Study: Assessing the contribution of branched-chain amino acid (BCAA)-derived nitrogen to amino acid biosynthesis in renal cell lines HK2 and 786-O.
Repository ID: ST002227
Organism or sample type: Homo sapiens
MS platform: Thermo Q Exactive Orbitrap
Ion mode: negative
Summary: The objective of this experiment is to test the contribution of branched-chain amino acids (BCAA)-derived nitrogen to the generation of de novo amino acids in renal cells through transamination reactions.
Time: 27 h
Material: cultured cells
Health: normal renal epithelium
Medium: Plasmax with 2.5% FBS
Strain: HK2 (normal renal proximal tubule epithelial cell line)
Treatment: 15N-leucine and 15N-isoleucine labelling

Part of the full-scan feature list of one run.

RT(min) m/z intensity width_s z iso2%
14.74 93.034 1.9e6 40 - -
14.81 87.045 1.3e6 13 - -
14.85 94.980 5.4e6 9 1 -
14.87 115.076 2.0e6 29 - -
14.92 172.957 2.2e6 14 - -
15.07 91.022 2.3e6 8 - -
15.09 94.980 5.7e6 14 - -
15.13 87.045 1.3e6 5 - -
15.18 172.957 2.5e6 12 - -
15.22 87.045 1.3e6 6 - -
15.28 94.980 5.9e6 31 - -
15.31 115.076 2.0e6 9 - -
15.35 90.971 3.4e6 72 - -
15.35 87.045 1.3e6 9 - -
15.43 93.034 1.9e6 62 - -
15.48 91.022 2.2e6 9 - -
15.52 91.022 2.4e6 29 - -
15.59 172.957 2.4e6 7 - -
15.61 90.971 3.4e6 18 - -
15.61 115.076 2.0e6 36 - -
15.67 94.980 6.0e6 12 1 -
15.67 172.957 2.3e6 10 - -
15.80 90.971 3.5e6 14 - -
15.85 172.957 2.3e6 5 - -
15.87 91.022 2.3e6 12 - -
15.89 87.045 1.4e6 22 - -
15.95 90.971 3.5e6 4 - -
16.04 94.980 5.7e6 17 - -
16.11 91.022 2.3e6 18 - -
16.11 115.076 2.1e6 34 - -
16.21 93.034 1.8e6 37 - -
16.26 172.957 2.1e6 18 - -
16.26 87.045 1.3e6 16 - -
16.34 90.971 3.7e6 6 - -
16.43 90.971 3.8e6 20 - -
16.45 94.980 5.6e6 10 - -
16.66 172.957 1.9e6 40 - -
16.66 93.034 1.8e6 5 - -
16.69 94.980 5.5e6 20 - -
16.77 90.971 3.7e6 4 - -
16.77 93.034 1.9e6 10 - -
16.79 115.076 2.0e6 17 - -
16.90 94.980 5.2e6 8 - -
17.05 90.971 3.7e6 10 - -
17.07 87.045 1.3e6 15 - -
17.09 100.985 4.2e6 10 - -
17.11 93.034 1.8e6 26 - -
17.16 94.980 5.5e6 15 - -
17.16 90.971 3.8e6 17 - -
17.24 156.942 2.0e6 15 - -
17.26 162.959 5.4e6 4 - -
17.26 166.957 2.6e6 4 - -
17.26 115.076 2.0e6 26 - -
17.28 80.012 2.4e6 5 - -
17.31 91.022 2.4e6 59 - -
17.33 222.914 1.8e6 13 - -
17.35 93.034 1.8e6 13 - -
17.39 94.980 3.4e6 11 - -
17.41 115.076 1.9e6 19 - -
17.41 328.878 1.2e6 27 - -
17.43 171.960 4.4e6 22 - -
17.43 277.924 3.9e6 19 - -
17.45 166.957 3.5e7 10 - -
17.45 96.988 3.7e6 10 - -
17.47 368.383 3.4e6 11 - -
17.47 314.899 2.6e6 17 - -
17.47 440.885 1.7e6 17 - -
17.47 164.964 1.6e6 23 - -
17.47 182.988 1.2e6 24 - -
17.49 162.959 1.4e8 22 - -
17.49 184.967 4.2e7 27 - -
17.49 347.885 3.6e7 14 1 -
17.49 506.831 2.9e7 14 1 2
17.49 546.823 1.5e7 14 1 4
17.49 484.849 1.0e7 17 1 5
17.49 718.760 9.6e6 13 1 4
17.49 559.813 7.2e6 11 1 -
17.49 685.772 4.4e6 10 1 -
17.49 632.790 4.2e6 11 1 -
17.49 401.369 3.7e6 13 - -
17.49 652.788 3.6e6 15 1 69
17.49 256.926 3.5e6 19 1 -
17.49 453.849 3.5e6 11 1 -
17.49 270.942 3.2e6 18 - -
17.49 246.942 3.0e6 19 - -
17.49 738.755 3.0e6 9 1 -
17.49 343.895 2.9e6 18 - -
17.49 356.903 2.8e6 19 1 -
17.49 204.970 2.6e6 20 - -
17.49 362.890 2.6e6 17 - -
17.49 296.918 2.5e6 18 - -
17.49 310.934 2.3e6 18 - -
17.49 376.906 2.2e6 17 - -
17.49 468.854 1.5e6 15 - -
17.49 613.297 1.2e6 11 - -
17.49 449.859 1.2e6 17 - -
17.52 228.931 1.5e8 20 1 2
17.52 400.867 1.3e8 17 1 2
17.52 334.895 1.0e8 18 1 2
17.52 294.903 7.9e7 18 1 2
